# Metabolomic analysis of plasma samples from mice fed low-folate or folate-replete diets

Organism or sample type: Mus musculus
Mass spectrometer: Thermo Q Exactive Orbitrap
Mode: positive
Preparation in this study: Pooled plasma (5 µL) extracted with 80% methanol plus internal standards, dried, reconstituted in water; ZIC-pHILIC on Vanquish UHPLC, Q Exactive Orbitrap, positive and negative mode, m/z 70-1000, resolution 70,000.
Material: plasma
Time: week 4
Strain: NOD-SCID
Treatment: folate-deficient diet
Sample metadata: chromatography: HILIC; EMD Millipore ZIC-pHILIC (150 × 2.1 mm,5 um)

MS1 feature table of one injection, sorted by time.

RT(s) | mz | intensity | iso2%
164 | 227.184 | 1.2e5 | -
164 | 228.232 | 1.1e5 | -
164 | 429.270 | 1.0e5 | -
165 | 84.508 | 5.8e5 | -
165 | 89.729 | 2.4e5 | -
165 | 87.286 | 1.7e5 | -
165 | 158.118 | 1.0e5 | -
166 | 158.045 | 6.5e5 | -
166 | 91.054 | 3.6e5 | -
166 | 246.187 | 1.9e5 | -
166 | 219.195 | 1.7e5 | -
166 | 92.601 | 1.2e5 | -
166 | 202.147 | 1.2e5 | -
166 | 770.600 | 9.5e4 | -
166 | 89.953 | 8.2e4 | -
168 | 100.076 | 6.8e5 | -
168 | 202.188 | 5.4e5 | -
168 | 203.178 | 3.4e5 | -
168 | 123.117 | 2.3e5 | -
168 | 131.070 | 2.0e5 | -
168 | 212.176 | 1.7e5 | -
168 | 92.844 | 1.1e5 | -
168 | 366.210 | 1.0e5 | -
169 | 172.133 | 9.9e5 | -
169 | 202.170 | 9.8e5 | -
169 | 202.255 | 4.4e5 | -
169 | 212.085 | 3.7e5 | -
169 | 202.193 | 3.7e5 | -
169 | 226.068 | 2.9e5 | -
169 | 205.090 | 2.1e5 | -
169 | 202.199 | 1.4e5 | -
169 | 837.547 | 1.4e5 | -
169 | 127.039 | 1.3e5 | -
169 | 193.159 | 1.0e5 | -
170 | 95.060 | 8.4e5 | -
170 | 85.065 | 3.9e5 | -
170 | 213.113 | 1.8e5 | -
170 | 792.552 | 1.5e5 | -
170 | 83.049 | 1.4e5 | -
170 | 127.087 | 1.1e5 | -
